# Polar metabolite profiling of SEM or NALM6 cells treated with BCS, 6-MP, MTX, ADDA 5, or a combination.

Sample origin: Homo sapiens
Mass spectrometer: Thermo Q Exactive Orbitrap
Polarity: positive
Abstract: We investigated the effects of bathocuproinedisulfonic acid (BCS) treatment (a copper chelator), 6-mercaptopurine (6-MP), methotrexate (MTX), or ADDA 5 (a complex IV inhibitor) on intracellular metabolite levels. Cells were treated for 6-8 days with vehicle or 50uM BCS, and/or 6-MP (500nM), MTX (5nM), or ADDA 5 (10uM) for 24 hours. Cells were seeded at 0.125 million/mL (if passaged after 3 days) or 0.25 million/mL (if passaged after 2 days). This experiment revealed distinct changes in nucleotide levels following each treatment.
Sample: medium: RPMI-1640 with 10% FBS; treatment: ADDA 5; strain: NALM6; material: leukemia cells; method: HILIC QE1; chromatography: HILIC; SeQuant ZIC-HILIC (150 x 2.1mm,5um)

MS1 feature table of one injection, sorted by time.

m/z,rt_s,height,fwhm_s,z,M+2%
435.219,538,3.5e5,13,-,-
461.357,538,1.9e5,27,-,-
448.047,538,1.4e5,13,-,-
277.055,538,1.3e5,21,-,-
378.102,539,5.4e4,6,-,-
124.050,541,3.2e5,8,-,-
124.076,541,8.6e4,10,-,-
126.093,542,2.4e5,16,-,-
124.098,542,1.7e5,5,-,-
321.053,542,1.3e5,21,-,-
489.114,542,1.2e5,11,-,-
97.039,542,5.9e4,16,-,-
380.099,544,2.1e5,23,-,-
321.045,544,1.2e5,32,-,-
196.006,544,8.0e4,34,-,-
280.102,546,5.1e5,24,-,-
384.093,547,2.0e5,16,-,-
124.039,547,1.4e5,42,-,-
602.155,547,1.3e5,18,-,-
290.240,547,1.3e5,112,-,-
166.080,549,5.0e5,10,-,-
220.081,549,4.2e5,42,-,-
315.058,549,4.0e5,11,-,-
263.087,549,3.8e5,18,-,-
184.085,549,3.7e5,52,-,-
320.108,549,2.9e5,13,-,-
216.086,549,2.5e5,29,-,-
309.128,549,2.4e5,13,-,-
262.092,549,2.4e5,16,-,-
148.054,549,2.1e5,15,-,-
72.044,549,2.0e5,15,-,-
307.113,549,1.5e5,23,-,-
166.089,549,1.4e5,23,-,-
217.082,549,1.3e5,27,-,-
174.997,549,1.2e5,19,-,-
103.039,549,1.2e5,10,-,-
234.097,549,1.2e5,26,-,-
223.092,549,1.2e5,11,-,-
113.107,550,6.5e5,26,-,-
446.094,550,5.8e5,31,-,-
146.044,550,5.2e5,40,-,-
144.982,550,4.5e5,45,-,-
308.098,550,4.3e5,16,-,-
462.054,550,4.0e5,19,-,-
351.102,550,4.0e5,24,-,-
218.065,550,3.7e5,18,-,-
238.092,550,3.6e5,15,-,-
760.583,550,3.4e5,15,-,-
358.097,550,3.4e5,15,-,-
114.091,550,3.3e5,63,-,-
156.029,550,3.2e5,26,-,-
256.094,550,2.9e5,21,-,-
444.043,550,2.7e5,23,-,-
202.071,550,2.7e5,37,-,-
193.053,550,2.6e5,27,-,-
178.122,550,2.6e5,21,-,-
410.073,550,2.5e5,29,-,-
450.018,550,2.4e5,13,-,-
788.614,550,2.3e5,11,-,-
255.008,550,2.2e5,24,-,-
181.060,550,2.1e5,48,-,-
427.087,550,2.1e5,16,-,-
200.055,550,2.1e5,16,-,-
150.064,550,2.1e5,15,-,-
348.070,550,2.0e5,24,-,-
306.082,550,2.0e5,18,-,-
188.055,550,1.9e5,15,-,-
260.052,550,1.9e5,15,-,-
144.029,550,1.9e5,13,-,-
246.060,550,1.9e5,10,-,-
397.165,550,1.7e5,29,-,-
149.057,550,1.7e5,13,-,-
74.023,550,1.6e5,27,-,-
247.087,550,1.6e5,146,-,-
362.156,550,1.5e5,44,-,-
143.045,550,1.5e5,55,-,-
369.038,550,1.4e5,13,-,-
208.081,550,1.4e5,23,-,-
247.092,550,1.3e5,39,-,-
288.071,550,1.3e5,8,-,-
338.157,550,1.3e5,35,-,-
157.060,550,1.3e5,42,-,-
366.102,550,1.3e5,26,-,-
211.071,550,1.3e5,40,-,-
203.062,550,1.3e5,16,-,-
129.018,550,1.2e5,18,-,-
396.113,550,1.2e5,37,-,-
335.058,550,1.2e5,21,-,-
326.107,550,1.2e5,19,-,-
274.091,550,1.2e5,27,-,-
370.273,550,1.2e5,24,-,-
150.127,550,1.2e5,52,-,-
127.039,550,1.1e5,11,-,-
184.057,550,1.1e5,15,-,-
170.044,550,1.1e5,65,-,-
337.040,550,1.0e5,16,-,-
202.180,550,9.4e4,36,-,-
267.006,550,9.1e4,13,-,-
467.009,550,9.0e4,26,-,-
663.452,550,8.8e4,15,-,-
227.066,550,8.0e4,11,-,-
184.066,552,6.5e5,26,-,-
460.203,552,6.3e5,13,1,-
377.166,552,5.1e5,16,1,-
171.112,552,5.1e5,73,-,-
166.061,552,4.6e5,13,-,-
266.086,552,4.5e5,45,-,-
380.167,552,4.4e5,39,1,-
292.102,552,3.9e5,15,-,-
132.065,552,3.4e5,16,-,-
405.009,552,3.3e5,11,-,-
102.127,552,3.0e5,92,-,-
403.118,552,2.8e5,27,-,-
324.092,552,2.5e5,36,-,-
297.134,552,2.4e5,16,-,-
305.050,552,2.3e5,39,-,-
352.087,552,2.3e5,11,-,-
773.152,552,2.1e5,10,-,-
212.043,552,2.0e5,8,-,-
360.113,552,2.0e5,18,-,-
148.066,552,2.0e5,11,-,-
85.028,552,1.9e5,13,-,-
267.083,552,1.9e5,15,-,-
258.060,552,1.9e5,37,-,-
166.085,552,1.9e5,11,-,-
625.114,552,1.9e5,11,-,-
419.113,552,1.8e5,16,-,-
166.056,552,1.8e5,13,-,-
265.103,552,1.8e5,15,-,-
337.030,552,1.7e5,32,-,-
350.156,552,1.6e5,11,-,-
422.035,552,1.6e5,10,-,-
148.055,552,1.6e5,16,-,-
235.056,552,1.5e5,39,-,-
276.118,552,1.5e5,18,-,-
169.977,552,1.4e5,18,-,-
786.598,552,1.4e5,24,1,-
342.139,552,1.3e5,39,-,-
138.091,552,1.2e5,73,-,-
177.087,552,1.1e5,11,-,-
348.092,552,1.1e5,18,-,-
228.050,552,1.1e5,16,-,-
184.091,552,1.1e5,16,-,-
352.320,552,1.1e5,87,-,-
231.061,552,1.0e5,23,-,-
422.129,552,1.0e5,16,-,-
393.102,552,9.5e4,16,-,-
405.113,552,7.1e4,13,-,-
255.064,554,3.1e5,15,-,-
356.167,554,1.3e5,34,-,-
537.191,554,1.2e5,36,-,-
298.078,554,1.2e5,15,-,-
445.177,554,1.1e5,40,-,-
415.043,554,9.1e4,10,-,-
425.053,555,2.1e5,21,-,-
216.050,555,1.8e5,34,-,-
436.092,555,1.6e5,5,-,-
324.058,557,1.7e5,16,-,-
215.066,557,1.7e5,39,-,-
157.013,557,1.5e5,23,-,-
305.097,557,1.5e5,44,-,-
124.077,558,1.8e5,26,-,-
615.154,560,1.8e5,19,-,-
170.081,560,8.7e4,62,-,-
420.098,562,4.7e5,27,-,-
224.076,562,3.5e5,37,-,-
235.092,562,2.1e5,27,-,-
445.097,562,1.7e5,29,-,-
228.071,562,1.7e5,15,-,-
206.044,562,1.7e5,31,-,-
352.104,562,1.1e5,18,-,-
215.016,562,8.3e4,10,-,-
261.060,562,7.9e4,13,-,-
129.065,563,1.6e5,52,-,-
249.071,563,1.2e5,34,-,-
115.123,563,1.1e5,78,-,-
232.100,563,8.7e4,13,-,-
449.091,567,2.1e5,18,-,-
965.098,567,1.7e5,18,-,-
294.115,567,1.5e5,21,-,-
353.107,567,1.5e5,34,-,-
113.045,567,1.4e5,21,-,-
251.185,567,1.2e5,71,-,-
147.091,567,1.0e5,39,-,-
172.141,567,6.9e4,16,-,-
213.048,568,4.9e5,16,-,-
291.082,568,4.1e5,16,-,-
225.039,568,3.8e5,24,-,-
113.023,568,3.4e5,29,-,-
354.102,568,3.4e5,23,-,-
196.060,568,3.4e5,26,-,-
186.039,568,3.3e5,16,-,-
332.061,568,2.9e5,24,-,-
195.076,568,2.9e5,31,-,-
264.071,568,2.8e5,48,-,-
254.086,568,2.7e5,19,-,-
757.088,568,2.7e5,16,-,-
338.119,568,2.2e5,15,-,-
178.050,568,2.1e5,47,-,-
433.039,568,2.1e5,18,-,-
434.077,568,2.0e5,13,-,-
190.034,568,2.0e5,23,-,-
368.081,568,2.0e5,23,-,-
177.065,568,2.0e5,52,-,-
141.018,568,1.9e5,18,-,-
239.066,568,1.8e5,16,-,-
243.049,568,1.8e5,26,-,-
451.049,568,1.7e5,34,-,-
338.071,568,1.7e5,36,-,-
289.055,568,1.7e5,19,-,-
400.071,568,1.7e5,24,-,-
219.056,568,1.6e5,26,-,-
187.071,568,1.4e5,18,-,-
423.037,568,1.3e5,19,-,-
210.039,568,1.2e5,15,-,-
300.070,568,1.2e5,45,-,-
132.102,568,1.2e5,27,-,-
312.092,568,1.2e5,42,-,-
169.013,568,1.1e5,11,-,-
152.070,568,1.1e5,40,-,-
273.071,568,1.0e5,36,-,-
245.076,568,9.9e4,23,-,-
282.081,568,9.5e4,16,-,-
241.081,568,9.0e4,49,-,-
406.058,570,6.4e5,13,-,-
111.055,570,5.8e5,115,-,-
277.102,570,5.8e5,15,-,-
206.066,570,5.5e5,19,-,-
275.087,570,5.3e5,15,-,-
236.076,570,5.3e5,40,-,-
348.055,570,5.3e5,11,-,-
214.070,570,4.8e5,21,-,-
242.065,570,4.7e5,32,-,-
190.070,570,4.5e5,19,-,-
234.060,570,4.2e5,48,-,-
367.050,570,4.1e5,8,-,-
164.055,570,3.9e5,21,-,-
362.069,570,3.5e5,15,-,-
401.103,570,3.5e5,11,-,-
257.076,570,3.4e5,11,-,-
423.016,570,3.3e5,19,-,-
203.066,570,3.3e5,21,-,-
198.076,570,3.3e5,36,-,-
76.039,570,3.2e5,6,-,-
252.071,570,3.2e5,18,-,-
224.055,570,3.0e5,29,-,-
185.055,570,2.9e5,10,-,-
418.082,570,2.7e5,23,-,-
334.076,570,2.7e5,44,-,-
249.107,570,2.6e5,13,-,-
213.086,570,2.5e5,21,-,-
383.092,570,2.5e5,13,-,-
155.045,570,2.4e5,31,-,-
153.066,570,2.2e5,23,-,-
180.065,570,2.1e5,53,-,-
286.055,570,2.0e5,31,-,-
164.103,570,1.9e5,18,-,-
349.039,570,1.9e5,27,-,-
192.086,570,1.9e5,16,-,-
268.102,570,1.7e5,23,-,-
460.038,570,1.7e5,11,-,-
620.110,570,1.6e5,18,-,-
259.092,570,1.6e5,10,-,-
451.119,570,1.5e5,10,-,-
383.129,570,1.5e5,37,-,-
182.044,570,1.5e5,15,-,-
356.082,570,1.4e5,32,-,-
426.068,570,1.4e5,15,-,-
156.065,570,1.4e5,82,-,-
222.060,570,1.4e5,24,-,-
126.066,570,1.3e5,52,-,-
469.129,570,1.3e5,21,-,-
429.087,570,1.3e5,32,-,-
405.113,570,1.1e5,26,-,-
226.070,570,1.1e5,71,-,-
292.066,570,1.1e5,107,-,-
331.029,570,1.1e5,10,-,-
197.092,570,1.0e5,57,-,-
160.097,570,1.0e5,32,-,-
229.081,570,9.3e4,18,-,-
236.123,570,9.3e4,11,-,-
209.076,570,8.7e4,15,-,-
208.060,570,8.2e4,47,-,-
380.118,570,7.9e4,19,-,-
262.103,571,1.3e5,19,-,-
239.138,571,1.1e5,84,-,-
136.112,571,1.0e5,52,-,-
190.107,571,9.6e4,37,-,-
160.060,573,5.3e5,26,-,-
290.086,573,4.4e5,23,-,-
248.076,573,3.8e5,39,-,-
444.078,573,3.0e5,13,-,-
390.064,573,2.7e5,23,-,-
124.096,573,2.6e5,11,-,-
363.054,573,2.3e5,21,-,-
226.055,573,2.1e5,13,-,-
365.069,573,2.1e5,29,-,-
344.058,573,1.7e5,31,-,-
212.055,573,1.7e5,23,-,-
137.045,573,1.6e5,16,-,-
194.044,573,1.5e5,24,-,-
449.033,573,1.4e5,11,-,-
150.055,573,1.2e5,52,-,-
335.097,573,1.2e5,19,-,-
316.065,573,1.2e5,37,-,-
272.076,573,1.2e5,45,-,-
320.097,573,1.2e5,40,-,-
347.058,573,1.2e5,24,-,-
168.084,573,1.2e5,76,-,-
234.108,573,1.2e5,15,-,-
169.097,573,9.9e4,29,-,-
174.127,573,9.9e4,86,-,-
277.066,573,9.9e4,15,-,-
365.118,573,9.6e4,23,-,-
228.232,573,9.0e4,92,-,-
199.144,573,7.3e4,11,-,-
124.124,575,2.5e5,13,-,-
149.071,575,2.4e5,66,-,-
176.055,575,1.2e5,28,-,-
214.090,575,1.2e5,37,-,-
283.078,575,1.1e5,57,-,-
126.087,575,1.1e5,75,-,-
445.977,575,1.0e5,50,-,-
244.045,575,8.3e4,18,-,-
181.990,575,7.5e4,86,-,-
197.044,575,5.8e4,16,-,-
420.114,576,9.6e4,24,-,-
680.478,576,9.1e4,32,-,-
284.097,576,9.0e4,16,-,-
159.149,576,9.0e4,34,-,-
454.118,576,8.1e4,39,-,-
375.090,576,7.3e4,31,-,-
124.082,578,6.4e5,19,-,-
230.065,578,4.6e5,24,-,-
262.050,578,4.4e5,39,-,-
209.003,578,3.4e5,26,-,-
320.061,578,2.4e5,58,-,-
159.157,578,1.7e5,123,-,-
166.050,578,1.5e5,45,-,-
359.069,578,1.3e5,15,-,-
151.086,578,1.3e5,102,-,-
338.157,578,1.2e5,23,-,-
392.081,578,1.1e5,11,-,-
120.102,578,9.7e4,36,-,-
234.148,578,9.6e4,65,-,-
324.058,578,9.2e4,18,-,-
390.102,578,9.1e4,23,-,-
234.077,578,9.0e4,32,-,-
378.102,578,8.0e4,47,-,-
370.273,578,8.0e4,32,-,-
319.064,578,7.7e4,8,-,-
168.069,578,7.4e4,55,-,-
255.100,578,6.7e4,11,-,-
278.120,578,5.8e4,8,-,-
261.071,579,8.8e4,19,-,-
139.074,579,7.5e4,47,-,-
214.180,579,6.8e4,8,-,-
124.051,583,2.4e5,11,-,-
193.060,583,1.9e5,87,-,-
335.073,584,4.3e5,15,-,-
357.055,584,1.3e5,8,-,-
428.384,584,9.1e4,31,-,-
237.163,584,8.1e4,76,-,-
150.026,584,6.5e4,23,-,-
342.103,584,6.1e4,13,-,-
124.096,586,2.7e5,8,-,-
133.079,586,7.6e4,60,-,-
433.330,586,7.2e4,68,-,-
343.147,586,6.0e4,21,-,-
260.185,586,5.5e4,15,-,-
283.018,586,5.4e4,11,-,-
277.102,588,4.2e5,8,-,-
303.082,588,3.3e5,10,-,-
164.103,588,1.4e5,10,-,-
322.096,588,1.2e5,19,-,-
364.098,588,1.0e5,18,-,-
436.222,588,8.1e4,34,-,-
217.082,588,7.9e4,6,-,-
198.148,588,7.7e4,55,-,-
118.050,588,7.7e4,18,-,-
399.048,588,6.3e4,13,-,-
286.097,588,5.5e4,24,-,-
249.108,589,2.0e5,10,-,-
295.077,589,1.8e5,13,-,-
599.995,589,8.6e4,24,-,-
431.079,591,7.5e4,15,-,-
330.336,591,7.4e4,36,-,-
326.107,591,7.2e4,42,-,-
221.055,591,6.4e4,11,-,-
599.002,592,1.7e5,23,-,-
184.082,592,8.2e4,15,-,-
124.102,592,8.2e4,21,-,-
280.066,592,7.2e4,10,-,-
156.138,592,6.4e4,21,-,-
602.954,592,6.2e4,8,-,-
178.159,592,5.8e4,19,-,-
227.183,592,5.3e4,16,-,-
198.185,592,4.7e4,18,-,-
347.071,594,2.6e5,24,-,-
369.053,594,1.6e5,15,-,-
